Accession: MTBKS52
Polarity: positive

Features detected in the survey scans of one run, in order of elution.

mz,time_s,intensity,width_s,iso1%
115.967,462,1.1e1,3,-
139.021,462,3.9e0,7,-
172.001,462,1.0e1,4,-
160.967,463,3.8e0,4,-
117.940,463,6.1e0,3,-
199.988,463,5.4e0,5,-
162.144,464,1.5e1,4,-
142.969,464,7.1e0,3,-
117.965,464,8.1e0,7,-
107.082,464,6.2e0,4,-
102.014,464,6.1e0,6,-
112.015,465,3.2e1,4,-
102.028,465,9.8e0,3,-
140.999,465,8.1e0,3,-
600.313,465,4.1e0,2,-
297.095,465,3.0e0,4,-
101.010,465,3.0e0,6,-
158.006,466,1.8e1,4,-
130.014,466,7.2e0,4,-
131.931,466,3.0e0,5,-
113.016,467,6.1e0,4,-
111.523,467,1.4e1,7,-
114.969,467,9.9e0,4,-
139.984,468,1.4e1,5,-
159.971,468,1.2e1,7,-
111.516,468,9.1e0,4,-
117.936,468,8.2e0,6,-
171.992,468,1.3e1,5,-
182.988,468,1.3e1,6,-
114.976,470,8.1e0,7,-
143.959,470,1.2e1,4,-
144.988,470,4.1e0,6,-
127.974,470,3.0e0,3,-
158.009,471,2.1e1,6,-
182.179,471,2.0e0,4,-
101.041,471,2.0e0,5,-
149.959,471,9.1e0,5,-
112.515,471,6.1e0,5,-
114.019,471,2.6e0,4,-
680.275,472,2.0e1,8,-
109.520,472,2.0e0,4,-
505.288,473,1.4e1,3,-
112.018,473,3.7e1,7,-
257.228,473,1.7e1,8,-
283.249,473,1.5e1,3,-
682.288,473,7.1e0,5,-
169.982,474,1.5e1,3,-
487.302,474,7.1e0,4,-
153.007,474,5.1e0,5,-
110.019,474,3.0e1,10,-
302.266,474,1.3e1,3,-
117.935,474,9.0e0,3,-
102.094,474,6.1e0,3,-
583.304,474,3.7e0,3,-
495.288,474,2.0e0,5,-
111.987,475,2.1e1,11,-
513.294,475,1.4e1,5,-
607.313,475,1.3e1,3,-
568.334,476,2.0e1,5,-
224.000,476,3.0e0,6,-
100.510,476,2.2e1,12,-
112.519,477,6.1e0,5,-
143.041,477,5.1e0,4,-
511.262,477,5.1e0,5,-
242.882,477,3.0e0,6,-
169.976,477,1.2e1,3,-
638.240,478,3.1e1,5,-
115.969,478,2.2e1,6,-
140.994,478,6.8e0,6,-
550.322,479,2.6e1,5,-
171.997,479,1.6e1,4,-
102.513,479,4.1e0,4,-
156.976,479,1.6e1,3,-
114.972,479,1.1e1,4,-
147.961,479,4.1e0,2,-
100.958,479,3.0e0,5,-
127.046,479,3.0e0,6,-
567.321,480,3.2e1,4,-
301.269,480,2.3e1,5,-
154.990,480,2.0e1,6,-
160.986,481,3.0e0,5,-
112.959,482,1.0e1,3,-
139.992,483,2.7e1,3,-
101.515,483,6.1e0,3,-
641.275,483,3.0e0,3,-
127.966,483,4.1e0,5,-
113.019,484,1.0e1,5,-
155.972,484,3.0e0,5,-
100.013,485,5.1e0,4,-
115.966,486,2.1e1,4,-
140.960,486,4.1e0,4,-
187.969,486,3.0e0,3,-
249.067,486,2.0e0,4,-
112.959,486,1.4e1,4,-
241.882,486,1.1e1,4,-
149.025,486,7.1e0,3,-
102.100,486,4.2e0,2,-
101.070,487,4.1e0,4,-
159.967,487,1.7e1,5,-
137.997,488,4.1e0,4,-
427.136,488,3.0e0,4,-
453.809,488,2.0e0,5,-
114.971,489,1.4e1,9,-
157.083,489,2.0e0,4,-
107.069,489,3.0e0,4,-
131.930,489,2.0e0,3,-
301.259,490,5.1e0,3,-
139.026,491,3.0e0,6,-
258.897,491,9.4e0,3,-
169.982,492,2.1e1,8,-
127.971,492,6.1e0,5,-
102.010,492,1.0e1,5,-
241.888,493,1.3e1,3,-
139.990,493,1.6e1,3,-
114.977,494,1.3e1,6,-
193.168,494,5.1e0,3,-
129.951,494,3.0e0,5,-
111.988,494,2.1e1,5,-
158.005,494,1.7e1,5,-
139.987,495,2.0e1,7,-
117.935,495,7.9e0,3,-
228.200,495,2.6e1,7,-
102.095,495,4.1e0,6,-
113.020,496,7.1e0,5,-
111.521,496,1.6e1,16,-
114.963,497,6.1e0,4,-
140.967,497,4.1e0,4,-
145.936,497,2.0e1,5,-
116.972,498,3.0e0,3,-
102.130,498,5.3e0,4,-
100.508,499,2.0e1,7,-
154.990,499,1.7e1,6,-
143.960,499,1.3e1,7,-
110.020,500,2.9e1,33,-
211.177,500,8.1e0,6,-
241.888,500,1.7e1,6,-
175.153,501,6.1e0,3,-
158.008,501,1.5e1,4,-
100.512,502,1.5e1,3,-
113.015,502,7.1e0,4,-
100.019,502,5.1e0,5,-
114.970,503,8.1e0,3,-
130.008,503,7.1e0,3,-
262.888,503,2.0e0,4,-
195.150,503,2.0e0,6,-
171.992,504,1.4e1,3,-
156.972,504,9.9e0,9,-
101.510,504,4.1e0,6,-
154.994,504,1.4e1,3,-
141.008,505,5.1e0,4,-
158.004,506,1.4e1,8,-
125.967,506,6.8e0,5,-
147.938,506,3.0e0,3,-
577.249,506,3.0e0,3,-
102.037,506,5.1e0,4,-
111.986,507,2.2e1,7,-
102.012,507,5.1e0,7,-
174.948,507,2.0e0,5,-
159.970,508,1.5e1,8,-
110.962,508,3.0e0,5,-
112.963,508,1.7e1,9,-
117.964,508,1.4e1,3,-
100.012,508,4.1e0,3,-
113.013,509,9.1e0,6,-
153.015,509,3.0e0,3,-
101.015,509,5.1e0,4,-
102.095,509,5.1e0,3,-
110.022,511,2.2e1,3,-
199.984,511,8.1e0,2,-
153.958,511,3.0e0,3,-
100.510,512,2.1e1,22,-
111.519,512,8.1e0,5,-
145.932,512,1.7e1,10,-
109.026,512,6.1e0,3,-
139.987,513,2.2e1,4,-
111.986,513,2.1e1,5,-
204.976,513,4.1e0,3,-
143.963,513,1.3e1,8,-
113.018,514,1.4e1,3,-
169.982,514,1.7e1,6,-
112.518,514,7.1e0,6,-
115.965,515,1.8e1,4,-
171.999,515,1.4e1,9,-
126.959,516,5.1e0,5,-
142.960,517,7.3e0,4,-
111.981,517,1.3e1,4,-
139.991,518,2.0e1,7,-
143.967,518,1.6e1,5,-
127.971,519,6.1e0,3,-
112.520,520,9.1e0,3,-
102.009,520,5.1e0,5,-
185.993,520,3.0e0,6,-
117.938,520,7.1e0,4,-
110.020,521,2.8e1,24,-
144.986,521,5.1e0,4,-
102.088,521,3.0e0,6,-
102.009,521,5.1e0,5,-
102.128,522,6.1e0,4,-
111.986,522,2.3e1,4,-
241.887,522,1.7e1,4,-
117.966,522,1.2e1,8,-
145.937,523,2.1e1,5,-
158.006,523,1.9e1,6,-
258.897,523,1.1e1,6,-
143.039,523,6.1e0,5,-
130.013,524,1.2e1,4,-
140.999,524,7.1e0,4,-
142.992,524,3.0e0,5,-
171.148,525,4.1e0,7,-
100.955,525,3.0e0,5,-
114.015,525,3.0e0,6,-
184.985,525,1.1e1,5,-
139.994,526,1.4e1,4,-
117.936,526,8.1e0,6,-
171.995,527,1.4e1,6,-
383.805,527,3.0e0,3,-
176.977,527,3.0e0,4,-
153.987,527,7.1e0,3,-
154.993,528,1.7e1,6,-
110.521,528,7.7e0,3,-
334.256,528,3.0e0,5,-
111.519,528,1.3e1,16,-
112.082,528,3.0e0,3,-
101.007,529,4.1e0,4,-
101.066,529,4.1e0,4,-
147.974,529,4.1e0,5,-
115.967,530,2.3e1,5,-
101.504,530,3.0e0,3,-
100.012,530,1.0e1,3,-
112.517,531,6.3e0,2,-
114.972,531,1.0e1,4,-
127.965,531,3.0e0,5,-
115.969,532,1.8e1,9,-
169.982,532,1.6e1,6,-
117.966,532,8.1e0,9,-
160.971,532,3.0e0,5,-
100.512,533,1.8e1,11,-
140.999,533,8.1e0,6,-
109.517,533,2.0e0,3,-
243.885,534,4.1e0,7,-
313.936,534,3.0e0,4,-
114.963,535,7.1e0,4,-
155.984,535,5.4e0,5,-
199.985,535,3.0e0,4,-
149.953,536,1.2e1,8,-
159.972,537,1.6e1,6,-
156.982,537,1.0e1,3,-
236.938,537,8.1e0,3,-
158.002,537,1.9e1,8,-
145.934,538,1.1e1,4,-
130.010,538,9.1e0,6,-
126.961,538,7.1e0,2,-
139.025,538,5.1e0,5,-
100.011,539,5.1e0,3,-
110.520,539,4.1e0,4,-
151.958,539,3.0e0,4,-
486.109,540,1.7e1,4,-
370.181,540,3.0e0,4,-
185.991,540,2.0e0,4,-
105.073,541,3.7e1,12,-
267.126,541,2.3e1,4,-
115.966,541,1.7e1,3,-
127.972,541,6.5e0,4,-
282.108,541,3.0e0,4,-
466.232,541,2.5e1,5,-
236.942,541,7.1e0,4,-
182.986,542,1.6e1,7,-
487.108,542,8.1e0,6,-
100.513,542,2.3e1,7,-
111.983,542,2.0e1,3,-
389.189,543,1.9e1,5,-
165.989,543,7.1e0,8,-
127.040,543,2.0e0,3,-
434.240,543,6.1e0,4,-
121.071,544,2.0e1,6,-
110.525,544,3.0e0,4,-
241.891,544,2.1e1,6,-
139.996,545,2.0e1,3,-
400.199,545,3.0e0,5,-
184.984,545,2.3e1,4,-
111.522,545,2.1e1,11,-
113.017,545,1.0e1,8,-
303.884,545,5.2e0,5,-
282.909,545,4.1e0,4,-
110.525,545,3.0e0,4,-
199.989,546,8.1e0,3,-
125.981,546,5.1e0,3,-
177.060,546,3.0e0,4,-
155.996,546,3.0e0,3,-
143.958,546,1.1e1,3,-
149.017,546,6.1e0,4,-
167.984,546,4.1e0,5,-
119.051,546,3.6e0,4,-
115.970,547,1.8e1,6,-
171.997,547,1.7e1,7,-
404.220,547,1.5e1,9,-
137.989,547,7.1e0,3,-
102.128,547,4.6e0,10,-
159.970,547,1.1e1,8,-
358.819,547,3.0e0,3,-
114.975,548,1.1e1,4,-
141.000,548,8.7e0,4,-
405.230,548,4.1e0,3,-
109.025,548,3.0e0,5,-
114.024,548,3.0e0,4,-
419.234,549,2.0e1,9,-
117.938,549,7.1e0,4,-
158.005,549,1.9e1,3,-
145.958,549,4.8e0,5,-
156.968,550,9.1e0,4,-
101.070,550,8.1e0,5,-
149.025,551,1.1e1,5,-
201.002,551,8.1e0,3,-
116.978,551,5.1e0,4,-
102.099,551,6.1e0,3,-
101.512,551,5.1e0,4,-
410.168,552,8.1e0,3,-
130.011,552,8.1e0,6,-
100.018,552,4.9e0,5,-
243.891,553,1.0e1,3,-
204.971,553,3.0e0,5,-
417.254,554,3.0e0,4,-
139.020,554,3.0e0,5,-
115.970,555,2.0e1,5,-
121.061,555,1.0e1,3,-
101.075,555,9.1e0,7,-
262.868,555,4.1e0,4,-
115.966,556,1.8e1,15,-
281.114,556,7.1e0,7,-
100.510,556,2.6e1,10,-
143.963,556,2.2e1,12,-
111.986,556,2.0e1,17,-
163.985,556,5.1e0,6,-
157.028,556,4.1e0,4,-
427.114,556,3.0e0,3,-
184.988,557,1.5e1,2,-
153.988,557,8.1e0,4,-
139.989,558,2.0e1,8,-
154.994,558,1.7e1,9,-
115.962,559,1.4e1,4,-
112.957,559,1.1e1,3,-
117.966,559,9.1e0,8,-
274.870,559,4.1e0,4,-
165.982,560,6.1e0,3,-
102.097,561,4.1e0,6,-
124.960,561,4.1e0,4,-
243.911,561,4.1e0,4,-
114.016,562,6.1e0,6,-
204.978,563,6.1e0,4,-
117.935,563,9.1e0,2,-
153.992,563,5.5e0,6,-
112.521,564,1.3e1,10,-
137.985,564,8.1e0,4,-
147.970,564,3.0e0,6,-
113.015,564,1.1e1,7,-
102.509,564,5.1e0,4,-
122.971,565,2.0e0,5,-
117.963,566,7.2e0,5,-
101.072,566,7.1e0,7,-
143.042,566,5.1e0,6,-
102.128,566,5.1e0,7,-
110.020,567,3.0e1,26,-
182.989,567,2.0e1,7,-
115.967,568,2.0e1,12,-
112.969,568,1.5e1,8,-
112.649,568,3.0e0,4,-
130.015,568,6.1e0,5,-
102.091,569,4.1e0,4,-
110.964,569,3.0e0,5,-
169.977,569,9.1e0,3,-
100.013,569,7.1e0,5,-
282.936,570,3.0e0,3,-
158.008,571,1.7e1,10,-
130.012,571,1.2e1,4,-
145.957,571,8.1e0,3,-
137.980,571,6.1e0,2,-
223.989,571,4.1e0,5,-
145.930,572,9.4e0,3,-
201.008,572,6.1e0,5,-
164.000,572,3.0e0,4,-
114.972,572,1.2e1,9,-
126.959,572,4.1e0,4,-
139.022,572,4.1e0,4,-
171.997,573,1.1e1,13,-
131.972,573,5.1e0,9,-
102.129,573,5.1e0,5,-
176.977,574,6.1e0,3,-
143.964,575,1.7e1,3,-
111.985,575,2.2e1,8,-
204.965,575,5.1e0,3,-
100.013,575,5.1e0,6,-
139.993,576,2.1e1,8,-
113.017,576,9.0e0,3,-
146.983,576,5.1e0,5,-
110.019,577,3.0e1,10,-
117.962,577,1.0e1,7,-
110.960,577,3.0e0,4,-
147.963,577,5.1e0,7,-
155.971,577,4.6e0,5,-
154.985,579,1.6e1,3,-
